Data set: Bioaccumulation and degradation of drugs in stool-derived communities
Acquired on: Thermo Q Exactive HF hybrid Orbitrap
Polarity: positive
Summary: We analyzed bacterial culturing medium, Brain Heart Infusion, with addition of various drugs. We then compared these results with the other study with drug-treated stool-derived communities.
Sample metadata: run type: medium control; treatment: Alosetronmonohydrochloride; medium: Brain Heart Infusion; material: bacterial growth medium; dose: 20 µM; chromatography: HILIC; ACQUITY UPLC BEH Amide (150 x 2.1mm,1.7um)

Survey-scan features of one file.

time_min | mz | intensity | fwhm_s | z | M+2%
1.89 | 219.1127 | 5.5e5 | 6 | - | -
1.89 | 651.3711 | 4.5e5 | 2 | - | -
1.89 | 100.1124 | 4.4e5 | 9 | - | -
1.90 | 264.1131 | 1.0e6 | 2 | - | -
1.90 | 176.0918 | 9.8e5 | 6 | - | -
1.90 | 261.1234 | 7.6e5 | 3 | - | -
1.90 | 293.1132 | 7.5e5 | 3 | - | -
1.90 | 328.1867 | 5.5e5 | 4 | - | -
1.90 | 200.1031 | 4.0e5 | 3 | - | -
1.90 | 129.0659 | 3.9e5 | 7 | - | -
1.90 | 354.1658 | 3.7e5 | 5 | - | -
1.90 | 126.0775 | 3.6e5 | 4 | - | -
1.90 | 265.1181 | 3.6e5 | 7 | - | -
1.90 | 275.1026 | 1.3e6 | 3 | - | -
1.90 | 155.0815 | 1.1e6 | 3 | - | -
1.90 | 399.2238 | 6.6e5 | 12 | - | -
1.90 | 127.0868 | 6.5e5 | 3 | - | -
1.90 | 130.0864 | 6.2e5 | 8 | - | -
1.90 | 457.3386 | 6.0e5 | 4 | - | -
1.90 | 416.3232 | 6.0e5 | 4 | - | -
1.90 | 586.3814 | 5.8e5 | 3 | - | -
1.90 | 180.1131 | 3.8e5 | 3 | - | -
1.90 | 521.2242 | 3.7e5 | 2 | - | -
1.90 | 372.2245 | 3.6e5 | 3 | - | -
1.90 | 136.0758 | 3.5e5 | 5 | - | -
1.90 | 553.2288 | 3.5e5 | 2 | - | -
1.91 | 60.0449 | 3.4e6 | 5 | - | -
1.91 | 505.2295 | 2.3e6 | 3 | 1 | -
1.91 | 237.1597 | 1.4e6 | 4 | 1 | -
1.91 | 271.1438 | 8.2e5 | 3 | - | -
1.91 | 305.1496 | 7.6e5 | 4 | - | -
1.91 | 520.2401 | 6.2e5 | 3 | - | -
1.91 | 347.1967 | 5.8e5 | 3 | - | -
1.91 | 590.2829 | 5.0e5 | 3 | - | -
1.91 | 196.1445 | 4.5e5 | 3 | - | -
1.91 | 331.1977 | 4.3e5 | 4 | - | -
1.91 | 624.2463 | 4.2e5 | 6 | 1 | -
1.91 | 92.0372 | 3.6e5 | 16 | - | -
1.92 | 120.0809 | 2.3e6 | 7 | 1 | -
1.92 | 324.2030 | 1.6e6 | 4 | - | -
1.92 | 501.2708 | 9.9e5 | 2 | - | -
1.92 | 455.3228 | 9.9e5 | 5 | 1 | -
1.92 | 542.2823 | 9.4e5 | 3 | 1 | -
1.92 | 110.0603 | 7.9e5 | 3 | - | -
1.92 | 140.1070 | 5.8e5 | 3 | - | -
1.92 | 324.1290 | 5.4e5 | 3 | - | -
1.92 | 382.1836 | 5.4e5 | 3 | - | -
1.92 | 224.1282 | 4.4e5 | 7 | - | -
1.92 | 372.2128 | 4.3e5 | 3 | - | -
1.92 | 234.1335 | 3.9e5 | 5 | - | -
1.92 | 239.1501 | 3.8e5 | 3 | - | -
1.92 | 431.2650 | 3.5e5 | 5 | - | -
1.92 | 121.0649 | 4.7e6 | 1 | - | -
1.92 | 153.0407 | 2.2e6 | 2 | - | -
1.92 | 232.1543 | 2.2e6 | 3 | 1 | -
1.92 | 134.0713 | 1.9e6 | 3 | - | -
1.92 | 479.2115 | 1.1e6 | 4 | 1 | -
1.92 | 169.2570 | 1.0e6 | 2 | - | -
1.92 | 66.1159 | 8.9e5 | 3 | - | -
1.92 | 203.0485 | 8.1e5 | 4 | - | -
1.92 | 68.1300 | 8.1e5 | 3 | - | -
1.92 | 329.0430 | 7.5e5 | 6 | - | -
1.92 | 568.2977 | 7.2e5 | 3 | 1 | -
1.92 | 113.0711 | 6.9e5 | 3 | - | -
1.92 | 266.1864 | 6.6e5 | 3 | - | -
1.92 | 133.0721 | 6.4e5 | 3 | - | -
1.92 | 312.1303 | 5.2e5 | 3 | - | -
1.92 | 370.0697 | 4.5e5 | 5 | - | -
1.92 | 188.1393 | 4.4e5 | 3 | - | -
1.92 | 581.3657 | 3.7e5 | 3 | - | -
1.92 | 118.1228 | 3.4e5 | 12 | - | -
1.93 | 365.1820 | 3.9e6 | 3 | 1 | -
1.93 | 128.1071 | 1.7e6 | 4 | - | -
1.93 | 507.2818 | 1.7e6 | 3 | 1 | -
1.93 | 324.0641 | 1.1e6 | 6 | 1 | -
1.93 | 141.0659 | 5.5e5 | 6 | - | -
1.93 | 275.1389 | 5.4e5 | 5 | - | -
1.93 | 701.3873 | 4.7e5 | 3 | 1 | -
1.93 | 406.1974 | 4.5e5 | 3 | - | -
1.93 | 269.1319 | 4.5e5 | 3 | - | -
1.93 | 360.2130 | 3.4e5 | 5 | - | -
1.94 | 138.0914 | 4.1e6 | 3 | 1 | -
1.94 | 222.1713 | 3.3e6 | 3 | 1 | -
1.94 | 190.1074 | 1.9e6 | 6 | 1 | 13
1.94 | 205.0642 | 1.7e6 | 3 | - | -
1.94 | 427.2188 | 1.7e6 | 4 | 1 | -
1.94 | 206.0846 | 1.7e6 | 3 | 1 | -
1.94 | 479.2615 | 1.4e6 | 2 | - | -
1.94 | 270.1449 | 1.0e6 | 5 | - | -
1.94 | 231.1339 | 1.0e6 | 7 | - | -
1.94 | 366.2023 | 9.5e5 | 3 | - | -
1.94 | 287.1714 | 7.9e5 | 3 | - | -
1.94 | 252.1473 | 7.4e5 | 2 | - | -
1.94 | 274.1761 | 5.5e5 | 5 | - | -
1.94 | 146.1288 | 5.4e5 | 2 | - | -
1.94 | 511.1489 | 5.2e5 | 4 | - | -
1.94 | 322.1874 | 5.1e5 | 2 | - | -
1.94 | 449.2007 | 4.0e5 | 3 | - | -
1.94 | 206.1025 | 3.5e5 | 7 | - | -
1.94 | 103.0545 | 3.5e5 | 5 | - | -
1.94 | 251.1007 | 3.4e5 | 4 | - | -
1.95 | 125.0711 | 3.9e6 | 5 | 1 | -
1.95 | 473.2763 | 3.4e6 | 3 | 1 | -
1.95 | 544.2404 | 2.4e6 | 3 | 1 | -
1.95 | 303.1703 | 2.1e6 | 6 | 1 | -
1.95 | 264.1343 | 1.6e6 | 5 | 1 | -
1.95 | 211.1078 | 6.5e5 | 5 | - | -
1.95 | 144.1019 | 5.9e5 | 11 | - | -
1.95 | 573.3031 | 5.4e5 | 3 | - | -
1.95 | 228.1342 | 5.0e5 | 3 | - | -
1.95 | 641.3293 | 4.8e5 | 3 | - | -
1.95 | 443.3232 | 4.0e5 | 5 | - | -
1.95 | 339.1663 | 3.9e5 | 5 | - | -
1.95 | 259.1440 | 3.8e5 | 5 | - | -
1.95 | 338.1826 | 3.7e5 | 2 | - | -
1.95 | 330.1811 | 3.5e5 | 3 | - | -
1.95 | 203.1026 | 2.7e6 | 4 | 1 | -
1.95 | 221.1033 | 1.7e6 | 3 | - | -
1.95 | 262.0976 | 1.7e6 | 2 | - | -
1.95 | 392.2546 | 1.3e6 | 3 | 1 | -
1.95 | 242.1863 | 1.2e6 | 2 | - | -
1.95 | 295.1289 | 1.0e6 | 3 | - | -
1.95 | 604.3343 | 1.0e6 | 3 | 1 | -
1.95 | 151.0866 | 9.9e5 | 3 | - | -
1.95 | 60.0580 | 7.3e5 | 9 | - | -
1.95 | 115.0868 | 6.7e5 | 3 | - | -
1.95 | 114.0552 | 6.4e5 | 6 | - | -
1.95 | 194.1288 | 5.9e5 | 3 | - | -
1.95 | 193.0973 | 5.2e5 | 3 | - | -
1.95 | 428.2502 | 4.7e5 | 2 | - | -
1.95 | 631.2507 | 4.3e5 | 2 | - | -
1.95 | 374.1824 | 3.8e5 | 3 | - | -
1.95 | 400.2555 | 3.7e5 | 2 | - | -
1.95 | 257.1495 | 3.4e5 | 8 | - | -
1.96 | 313.1296 | 2.4e6 | 3 | 1 | -
1.96 | 172.1080 | 2.2e6 | 3 | - | -
1.96 | 475.2925 | 1.3e6 | 4 | 1 | -
1.96 | 318.2176 | 6.5e5 | 2 | - | -
1.96 | 572.3656 | 5.9e5 | 2 | - | -
1.96 | 230.1864 | 5.8e5 | 3 | - | -
1.96 | 160.1332 | 5.6e5 | 6 | - | -
1.96 | 574.2862 | 5.4e5 | 2 | - | -
1.96 | 245.1284 | 5.4e5 | 6 | - | -
1.96 | 248.1395 | 5.3e5 | 7 | - | -
1.96 | 198.1125 | 4.8e5 | 3 | - | -
1.96 | 150.0662 | 4.4e5 | 2 | - | -
1.96 | 225.0846 | 4.0e5 | 2 | - | -
1.97 | 70.0656 | 4.1e6 | 1 | - | -
1.97 | 118.0653 | 2.2e6 | 8 | - | -
1.97 | 175.0866 | 1.9e6 | 2 | - | -
1.97 | 239.1754 | 1.9e6 | 2 | 1 | -
1.97 | 184.0968 | 6.3e5 | 3 | - | -
1.97 | 259.1035 | 5.7e5 | 2 | - | -
1.97 | 342.1808 | 3.6e5 | 5 | - | -
1.97 | 60.0643 | 2.0e6 | 10 | - | -
1.97 | 313.1543 | 1.6e6 | 3 | 1 | -
1.97 | 211.1190 | 1.4e6 | 2 | - | -
1.97 | 552.3756 | 1.1e6 | 6 | - | -
1.97 | 283.1287 | 7.1e5 | 3 | - | -
1.97 | 246.1335 | 5.9e5 | 5 | - | -
1.97 | 390.1761 | 4.8e5 | 3 | - | -
1.97 | 275.1602 | 4.5e5 | 8 | - | -
1.97 | 280.9953 | 3.9e5 | 5 | - | -
1.97 | 512.2871 | 3.9e5 | 5 | - | -
1.98 | 402.3074 | 2.6e6 | 3 | 1 | -
1.98 | 298.1145 | 1.2e6 | 3 | - | -
1.98 | 138.1026 | 1.0e6 | 2 | - | -
1.98 | 117.1024 | 1.0e6 | 2 | - | -
1.98 | 147.0553 | 1.0e6 | 2 | - | -
1.98 | 177.1386 | 6.8e5 | 2 | - | -
1.98 | 208.1557 | 5.1e5 | 3 | - | -
1.98 | 225.1597 | 4.8e5 | 8 | - | -
1.98 | 378.2283 | 4.2e5 | 4 | - | -
1.98 | 75.0688 | 3.8e5 | 2 | - | -
1.98 | 184.0829 | 3.8e5 | 2 | - | -
1.98 | 719.4695 | 3.5e5 | 2 | - | -
1.98 | 286.1550 | 3.5e5 | 2 | - | -
1.98 | 434.2767 | 3.4e5 | 3 | - | -
1.99 | 285.1345 | 4.2e6 | 2 | 1 | 21
1.99 | 169.0971 | 4.2e6 | 2 | 1 | -
1.99 | 109.0762 | 1.7e6 | 3 | - | -
1.99 | 303.1338 | 1.2e6 | 2 | - | -
1.99 | 309.2029 | 4.2e5 | 2 | - | -
1.99 | 212.0740 | 3.8e5 | 3 | - | -
1.99 | 62.7868 | 2.9e6 | 2 | - | -
1.99 | 131.0947 | 2.8e6 | 2 | - | -
1.99 | 594.3972 | 2.3e6 | 2 | 1 | -
1.99 | 62.7879 | 2.2e6 | 2 | - | -
1.99 | 200.0918 | 2.1e6 | 4 | - | -
1.99 | 299.1965 | 1.4e6 | 3 | 1 | -
1.99 | 473.3446 | 9.3e5 | 2 | - | -
1.99 | 351.0750 | 8.4e5 | 2 | - | -
1.99 | 273.1321 | 7.7e5 | 2 | - | -
1.99 | 213.1596 | 7.4e5 | 4 | - | -
1.99 | 291.1161 | 5.8e5 | 2 | - | -
1.99 | 501.2927 | 5.1e5 | 2 | - | -
1.99 | 235.1078 | 4.8e5 | 3 | - | -
1.99 | 223.1552 | 4.1e5 | 3 | - | -
1.99 | 63.0377 | 3.5e5 | 2 | - | -
2.00 | 252.1473 | 3.2e6 | 2 | - | -
